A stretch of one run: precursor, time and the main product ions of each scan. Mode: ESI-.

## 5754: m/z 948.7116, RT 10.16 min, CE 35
mass/charge	Relative intensity
116.150	48.1
141.069	63.2
172.917	71.8
236.859	71.1
300.223	74.1
336.828	89.4
343.690	94.8
346.286	74.9
387.989	100.0
400.183	89.9
478.915	78.6
486.403	85.6
544.609	84.5
829.844	92.9

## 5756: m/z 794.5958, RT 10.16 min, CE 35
mass/charge	Relative intensity
98.015	13.9
100.933	82.1
108.915	20.3
115.920	38.3
158.975	100.0
440.025	31.4
564.830	42.1

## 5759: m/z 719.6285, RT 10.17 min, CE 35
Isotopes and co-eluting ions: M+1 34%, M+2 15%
mass/charge	Relative intensity
84.009	12.3
89.113	13.0
100.063	13.8
199.155	10.7
335.375	11.5
341.713	10.2
452.324	13.8
610.881	12.2
627.524	73.7
629.523	15.2
634.615	17.9
655.551	29.9
673.362	20.0
673.566	100.0

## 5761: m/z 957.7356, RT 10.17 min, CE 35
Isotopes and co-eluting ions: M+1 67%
mass/charge	Relative intensity
106.061	28.9
114.875	33.1
398.264	54.4
822.583	100.0
912.648	69.2

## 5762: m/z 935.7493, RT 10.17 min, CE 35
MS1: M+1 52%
mass/charge	Relative intensity
97.989	51.7
145.857	78.4
177.105	80.8
525.328	91.5
552.643	100.0
595.595	99.8

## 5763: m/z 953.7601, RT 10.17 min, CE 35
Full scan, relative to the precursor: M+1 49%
mass/charge	Relative intensity
100.899	25.5
109.120	33.4
118.111	30.2
130.935	32.7
151.936	35.8
170.119	39.6
187.040	39.4
210.784	44.6
255.231	100.0
274.027	39.9
281.248	87.3
446.339	45.4
458.560	45.2
510.197	47.3

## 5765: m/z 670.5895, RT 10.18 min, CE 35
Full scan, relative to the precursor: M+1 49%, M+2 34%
mass/charge	Relative intensity
97.911	27.1
124.086	21.6
431.397	22.7
670.588	100.0

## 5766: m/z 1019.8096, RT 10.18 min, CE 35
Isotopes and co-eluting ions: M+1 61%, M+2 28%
mass/charge	Relative intensity
100.858	48.4
101.983	49.6
132.116	65.9
137.056	62.9
153.192	65.4
206.911	70.2
252.827	73.5
552.740	100.0
583.225	82.2
641.196	94.8
907.302	95.9

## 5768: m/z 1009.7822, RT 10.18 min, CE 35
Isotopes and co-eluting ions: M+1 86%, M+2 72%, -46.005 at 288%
mass/charge	Relative intensity
121.030	47.3
177.863	57.8
269.998	63.1
284.337	68.4
379.341	70.4
382.668	76.3
387.411	100.0
464.114	75.3
473.891	87.7
596.697	71.6
703.003	77.0

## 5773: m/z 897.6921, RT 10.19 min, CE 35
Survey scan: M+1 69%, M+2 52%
mass/charge	Relative intensity
111.065	14.9
112.048	21.9
120.925	13.9
126.025	15.0
161.162	18.9
252.071	22.9
287.754	22.4
294.184	22.5
358.025	22.9
460.310	21.8
532.551	24.1
721.016	26.1
834.198	26.7
851.576	100.0

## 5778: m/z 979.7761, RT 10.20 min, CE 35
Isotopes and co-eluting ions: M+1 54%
mass/charge	Relative intensity
114.865	4.6
141.072	5.1
182.816	5.9
195.876	5.9
208.110	6.9
281.247	21.0
334.316	7.5
341.188	7.6
478.117	7.0
801.566	14.9
805.340	7.9
933.666	100.0

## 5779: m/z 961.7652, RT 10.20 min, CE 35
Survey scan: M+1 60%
mass/charge	Relative intensity
102.930	53.2
106.073	67.0
111.881	68.7
115.926	56.2
144.847	95.6
247.246	85.2
320.947	86.0
431.265	95.3
475.018	96.0
524.247	96.8
529.763	100.0
598.870	92.0
722.574	91.8

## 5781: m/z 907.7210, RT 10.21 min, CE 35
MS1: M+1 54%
mass/charge	Relative intensity
95.002	39.9
255.884	68.9
280.315	72.8
293.830	82.7
701.678	100.0

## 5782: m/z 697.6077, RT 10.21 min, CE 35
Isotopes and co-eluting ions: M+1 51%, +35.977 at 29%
mass/charge	Relative intensity
82.938	77.3
91.002	74.8
107.857	74.0
112.034	71.6
171.825	84.5
177.843	85.1
178.894	79.3
179.106	75.7
221.154	100.0
279.160	72.0
604.456	82.7
660.426	88.1

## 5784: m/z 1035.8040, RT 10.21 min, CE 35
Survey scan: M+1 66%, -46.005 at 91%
mass/charge	Relative intensity
141.975	55.8
152.021	52.4
164.036	56.5
165.044	60.4
185.788	65.1
196.985	72.6
318.821	76.9
374.057	69.1
398.367	68.2
420.671	100.0
453.338	73.0
811.238	72.1
835.258	70.4
959.232	76.9

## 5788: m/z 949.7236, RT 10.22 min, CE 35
mass/charge	Relative intensity
101.135	53.4
146.837	63.3
159.956	63.6
169.193	65.2
197.153	82.3
233.817	81.8
262.893	81.5
738.478	100.0
807.308	85.8
921.778	90.5

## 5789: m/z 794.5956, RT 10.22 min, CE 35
mass/charge	Relative intensity
100.933	93.3
115.118	22.2
115.920	35.8
118.048	20.3
119.133	22.8
131.912	20.6
136.167	26.7
158.975	100.0
160.057	27.6
186.152	27.0
217.245	27.5
309.335	30.7
343.139	31.6
367.982	31.7

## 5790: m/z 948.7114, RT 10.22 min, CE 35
mass/charge	Relative intensity
96.018	49.8
101.005	64.0
109.950	60.1
181.229	91.9
205.821	84.8
234.867	90.6
256.190	90.3
312.377	92.3
371.093	100.0

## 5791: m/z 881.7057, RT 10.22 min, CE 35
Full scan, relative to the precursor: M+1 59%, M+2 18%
mass/charge	Relative intensity
96.939	10.6
124.870	15.2
135.081	14.3
199.171	16.7
305.234	19.0
338.955	18.4
373.371	20.6
474.854	19.9
513.738	18.0
586.072	22.4
702.557	28.4
703.560	47.1
745.605	42.1
835.655	100.0

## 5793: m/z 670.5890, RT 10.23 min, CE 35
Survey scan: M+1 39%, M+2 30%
mass/charge	Relative intensity
233.078	50.6
286.883	53.7
308.967	50.8
310.372	58.2
364.320	49.3
567.359	54.4
670.588	100.0

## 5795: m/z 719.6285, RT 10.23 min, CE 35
mass/charge	Relative intensity
145.921	9.2
238.200	9.1
345.426	8.2
419.722	8.6
431.676	8.2
431.708	9.1
590.750	8.4
622.277	8.4
627.524	78.8
655.555	22.2
673.565	100.0
694.897	9.1

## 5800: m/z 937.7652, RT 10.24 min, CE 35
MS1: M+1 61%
mass/charge	Relative intensity
187.822	4.2
190.062	3.7
224.950	4.1
269.836	4.2
424.851	5.0
452.887	4.5
534.894	4.6
535.000	5.2
709.620	5.2
743.494	6.2
759.525	12.3
793.920	5.5
801.573	7.0
891.620	100.0

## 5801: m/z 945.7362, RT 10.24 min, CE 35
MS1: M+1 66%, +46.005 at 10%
mass/charge	Relative intensity
97.948	50.4
112.985	77.9
153.170	73.8
155.034	69.0
224.865	88.1
272.979	77.1
313.319	85.6
558.292	100.0
673.042	94.3
777.530	87.9
919.008	97.6

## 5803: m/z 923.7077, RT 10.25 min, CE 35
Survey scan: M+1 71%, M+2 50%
mass/charge	Relative intensity
103.090	34.4
103.944	38.0
121.953	38.8
140.935	43.8
463.801	51.8
589.421	66.6
623.348	69.4
743.607	67.3
745.609	100.0
753.740	52.3
754.528	56.5
877.704	66.6

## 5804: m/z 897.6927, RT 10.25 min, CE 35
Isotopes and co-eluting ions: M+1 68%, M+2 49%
mass/charge	Relative intensity
99.077	15.6
104.081	16.2
152.156	26.0
262.012	27.3
305.749	28.4
502.009	33.5
614.548	29.2
851.576	100.0
863.854	32.1
868.257	31.2

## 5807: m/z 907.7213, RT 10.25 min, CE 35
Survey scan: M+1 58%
mass/charge	Relative intensity
116.965	48.8
121.965	54.6
216.833	68.0
405.124	68.4
421.863	72.5
550.275	71.5
567.561	82.5
609.960	77.7
862.633	100.0

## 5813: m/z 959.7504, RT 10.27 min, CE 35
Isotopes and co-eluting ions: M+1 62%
mass/charge	Relative intensity
115.988	55.0
374.983	78.4
376.686	97.0
577.990	89.6
669.763	80.3
898.044	100.0

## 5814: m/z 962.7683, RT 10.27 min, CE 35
mass/charge	Relative intensity
98.861	18.3
102.980	22.4
121.037	20.9
127.093	25.1
165.073	34.3
227.991	31.7
319.277	32.6
393.804	35.2
550.484	37.9
794.559	100.0

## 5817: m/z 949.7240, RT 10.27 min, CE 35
mass/charge	Relative intensity
95.133	46.8
102.099	48.5
102.895	45.8
138.882	68.8
140.151	62.6
172.022	63.7
192.069	76.3
327.019	90.7
331.062	82.4
574.681	100.0
639.536	85.1

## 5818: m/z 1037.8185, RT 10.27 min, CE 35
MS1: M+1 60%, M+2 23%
mass/charge	Relative intensity
108.039	63.7
134.134	55.5
181.848	62.0
207.833	67.7
234.079	88.0
239.943	75.6
292.870	79.0
331.853	100.0
408.010	79.4
583.157	82.5
638.125	84.1
719.664	79.5

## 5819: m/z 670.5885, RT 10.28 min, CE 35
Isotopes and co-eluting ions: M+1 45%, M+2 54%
mass/charge	Relative intensity
112.911	98.6
186.083	93.6
192.816	100.0
272.326	85.1
315.332	91.3
336.789	92.4
370.288	97.8
377.278	97.0
491.833	94.7
614.587	98.5

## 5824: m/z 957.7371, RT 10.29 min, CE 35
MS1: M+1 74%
mass/charge	Relative intensity
111.075	9.6
162.138	13.5
288.195	33.4
306.208	23.8
340.357	14.6
382.855	14.2
711.331	13.6
779.540	45.3
821.582	25.7
911.645	100.0

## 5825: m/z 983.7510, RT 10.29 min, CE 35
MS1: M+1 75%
mass/charge	Relative intensity
125.076	35.7
144.163	44.2
147.948	36.5
149.981	36.9
179.780	51.9
190.903	47.9
197.103	38.8
287.103	61.6
371.361	49.9
389.397	51.9
426.328	59.7
937.673	100.0

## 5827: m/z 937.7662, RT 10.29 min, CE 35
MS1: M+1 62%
mass/charge	Relative intensity
154.891	4.8
186.020	4.2
261.298	4.5
265.316	4.5
409.780	4.9
445.380	4.2
505.388	4.5
653.984	5.4
688.752	4.6
759.524	13.1
801.568	8.2
875.588	6.4
891.620	100.0
900.066	4.9

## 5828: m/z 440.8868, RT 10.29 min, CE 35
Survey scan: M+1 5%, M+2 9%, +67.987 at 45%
mass/charge	Relative intensity
78.085	3.3
81.089	3.1
146.960	26.6
148.913	3.5
152.868	3.9
174.955	100.0
203.884	3.0
280.194	4.2
304.913	94.9

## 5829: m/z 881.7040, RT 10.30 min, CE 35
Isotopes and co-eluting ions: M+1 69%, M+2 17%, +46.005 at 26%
mass/charge	Relative intensity
92.908	12.8
143.960	17.6
288.075	22.5
318.791	20.5
373.071	21.1
702.561	27.4
703.564	48.3
741.892	22.7
743.610	27.2
745.606	64.0
835.654	100.0

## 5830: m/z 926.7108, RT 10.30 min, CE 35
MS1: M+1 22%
mass/charge	Relative intensity
97.073	33.9
99.080	33.1
101.067	37.9
113.072	36.5
134.917	52.1
150.845	57.1
195.129	55.8
229.093	59.1
325.811	66.2
693.990	65.8
880.605	100.0

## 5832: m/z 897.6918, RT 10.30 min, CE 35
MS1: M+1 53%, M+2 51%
mass/charge	Relative intensity
95.043	18.4
101.860	17.4
102.940	15.3
125.030	20.0
144.155	24.2
153.033	27.1
168.821	23.8
188.232	26.6
219.932	34.6
279.177	29.3
296.861	28.7
814.191	32.4
851.576	100.0

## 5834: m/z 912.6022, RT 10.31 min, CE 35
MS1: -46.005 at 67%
mass/charge	Relative intensity
216.270	3.9
246.834	4.2
252.257	5.1
286.691	4.9
334.084	4.5
471.743	4.7
572.774	4.3
582.602	5.3
588.002	5.4
745.510	7.2
753.194	4.5
776.547	30.2
866.597	100.0
896.082	4.9

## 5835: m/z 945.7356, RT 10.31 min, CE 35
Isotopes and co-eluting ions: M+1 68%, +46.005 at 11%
mass/charge	Relative intensity
120.042	47.5
205.222	56.2
320.226	68.2
322.224	100.0
378.094	76.3
385.120	82.8
518.495	81.2
558.114	74.0
662.323	71.9
698.104	69.7
707.672	81.8
738.049	93.7
839.685	72.8

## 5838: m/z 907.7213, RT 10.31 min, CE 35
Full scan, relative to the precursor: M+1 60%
mass/charge	Relative intensity
108.093	49.2
111.981	52.7
129.867	69.3
139.821	70.8
144.937	96.3
174.191	73.9
209.153	86.5
244.838	84.8
421.408	87.8
434.732	98.2
679.610	100.0
862.625	98.1

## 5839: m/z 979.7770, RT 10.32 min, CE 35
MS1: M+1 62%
mass/charge	Relative intensity
120.033	3.2
152.151	3.8
155.910	3.0
158.173	3.9
161.841	3.3
242.301	4.3
281.247	15.6
283.917	4.7
373.293	4.4
454.293	4.6
801.571	12.6
903.623	5.3
933.667	100.0
965.789	4.5

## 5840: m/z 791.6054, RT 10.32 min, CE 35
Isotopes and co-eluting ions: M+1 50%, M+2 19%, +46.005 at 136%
mass/charge	Relative intensity
104.038	2.6
112.926	3.1
113.839	3.5
166.100	3.7
231.256	4.7
266.320	4.4
279.749	4.7
627.518	36.4
655.550	100.0
699.557	10.0
701.540	7.7
745.399	15.3
745.600	60.4

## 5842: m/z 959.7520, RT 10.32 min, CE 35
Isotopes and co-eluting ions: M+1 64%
mass/charge	Relative intensity
173.146	20.6
182.130	22.0
193.850	19.7
239.732	17.6
281.247	100.0
364.911	20.7
365.739	21.6
380.342	18.2
458.254	19.0
465.140	23.0
507.568	21.3
521.227	22.7
594.684	21.4
797.766	20.2

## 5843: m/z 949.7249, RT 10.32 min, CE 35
mass/charge	Relative intensity
97.945	54.7
153.919	71.4
168.167	89.4
198.209	95.5
204.785	82.3
230.833	83.2
308.823	99.6
324.691	96.8
344.309	92.0
558.999	89.6
621.552	94.8
647.806	100.0
682.341	91.1
738.216	96.3

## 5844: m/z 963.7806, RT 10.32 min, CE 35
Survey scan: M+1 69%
mass/charge	Relative intensity
97.009	53.6
171.171	75.0
211.847	77.6
378.328	85.2
627.766	100.0
637.804	100.0

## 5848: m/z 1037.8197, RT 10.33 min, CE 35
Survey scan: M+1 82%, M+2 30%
mass/charge	Relative intensity
125.876	53.5
130.952	69.0
168.957	59.7
207.810	65.9
228.280	68.3
254.857	74.6
269.114	72.7
292.134	76.6
366.789	79.6
457.354	79.9
468.956	70.9
478.893	72.9
819.704	75.1
849.463	100.0

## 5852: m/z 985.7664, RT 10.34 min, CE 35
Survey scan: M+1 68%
mass/charge	Relative intensity
103.862	26.7
141.933	50.1
240.938	54.1
939.640	77.6
985.765	100.0

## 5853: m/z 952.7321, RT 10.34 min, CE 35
mass/charge	Relative intensity
97.091	46.7
98.107	42.5
108.882	68.6
115.145	69.5
136.854	64.8
171.138	86.9
189.958	100.0
402.730	92.8
626.143	99.6
655.845	94.1

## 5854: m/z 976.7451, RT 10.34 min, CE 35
mass/charge	Relative intensity
116.113	45.8
121.951	51.4
131.860	62.3
146.982	60.3
283.156	71.9
461.967	94.8
493.200	81.7
594.597	100.0
807.339	98.2
807.437	97.4
964.306	80.9

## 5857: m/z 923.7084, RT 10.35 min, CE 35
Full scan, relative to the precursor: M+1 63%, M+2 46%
mass/charge	Relative intensity
275.170	36.6
277.063	34.0
281.247	37.5
289.310	43.3
388.010	39.6
392.745	43.2
411.928	33.9
450.500	37.0
454.401	41.5
459.871	37.5
486.366	41.8
743.610	63.4
745.609	100.0
877.704	48.0

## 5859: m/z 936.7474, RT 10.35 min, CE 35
mass/charge	Relative intensity
129.164	65.9
131.145	59.1
136.833	63.0
163.111	82.7
302.015	96.0
310.155	96.7
329.194	96.3
335.692	94.0
403.012	91.7
433.699	95.4
508.512	97.7
758.416	100.0

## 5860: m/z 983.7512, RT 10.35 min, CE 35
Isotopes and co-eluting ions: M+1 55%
mass/charge	Relative intensity
99.054	27.3
115.085	35.7
146.847	41.4
163.102	38.0
199.864	45.6
224.221	47.4
480.242	56.4
488.207	61.4
782.052	60.0
937.672	100.0

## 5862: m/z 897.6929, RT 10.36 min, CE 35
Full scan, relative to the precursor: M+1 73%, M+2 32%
mass/charge	Relative intensity
92.975	15.8
131.874	21.1
365.435	30.9
398.904	30.6
401.367	31.1
514.299	35.6
592.108	31.3
767.008	35.4
851.576	100.0

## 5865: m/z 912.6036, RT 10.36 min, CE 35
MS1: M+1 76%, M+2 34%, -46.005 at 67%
mass/charge	Relative intensity
172.940	2.2
212.945	2.3
256.159	2.5
290.771	2.6
323.369	2.4
426.124	2.4
745.505	3.0
759.522	4.6
776.547	27.3
850.564	5.4
866.596	100.0

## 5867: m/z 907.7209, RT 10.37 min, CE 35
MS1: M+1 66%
mass/charge	Relative intensity
104.098	19.5
113.103	23.8
136.945	33.9
246.042	32.7
428.660	47.2
620.486	37.6
763.384	48.0
776.548	56.6
862.633	100.0

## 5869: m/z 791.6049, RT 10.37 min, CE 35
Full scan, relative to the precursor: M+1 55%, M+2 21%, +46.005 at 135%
mass/charge	Relative intensity
192.079	4.1
244.765	4.5
317.746	4.4
415.502	4.5
530.380	4.9
627.519	24.1
655.550	100.0
673.561	5.7
699.558	12.4
701.549	6.3
717.568	5.8
745.398	9.3
745.600	76.9
753.759	5.8

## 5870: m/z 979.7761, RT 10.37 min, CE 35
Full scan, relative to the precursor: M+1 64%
mass/charge	Relative intensity
118.050	2.6
189.214	3.5
281.247	6.6
375.664	4.5
460.279	4.6
563.749	4.4
669.307	4.5
801.571	9.0
933.667	100.0

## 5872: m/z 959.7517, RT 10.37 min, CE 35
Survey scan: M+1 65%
mass/charge	Relative intensity
102.075	6.3
148.930	9.3
149.096	9.7
163.868	8.8
281.247	100.0
293.211	33.6
895.731	15.5

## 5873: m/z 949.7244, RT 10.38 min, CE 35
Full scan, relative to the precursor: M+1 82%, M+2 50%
mass/charge	Relative intensity
108.134	21.2
122.027	27.6
128.092	28.2
134.992	25.4
171.129	26.6
208.988	38.4
226.988	32.5
281.247	100.0
282.939	37.0
323.918	36.2
371.730	35.8
528.432	47.5

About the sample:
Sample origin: Homo sapiens
Instrument: Obitrap ID-X Tribrid
This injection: clinical group: deceased body donor; method: HILIC, negative ESI, metabolomics; material: tibial bone; time: 2-10 days (fresh, pre-placement); decomposition stage: Fresh
Dataset: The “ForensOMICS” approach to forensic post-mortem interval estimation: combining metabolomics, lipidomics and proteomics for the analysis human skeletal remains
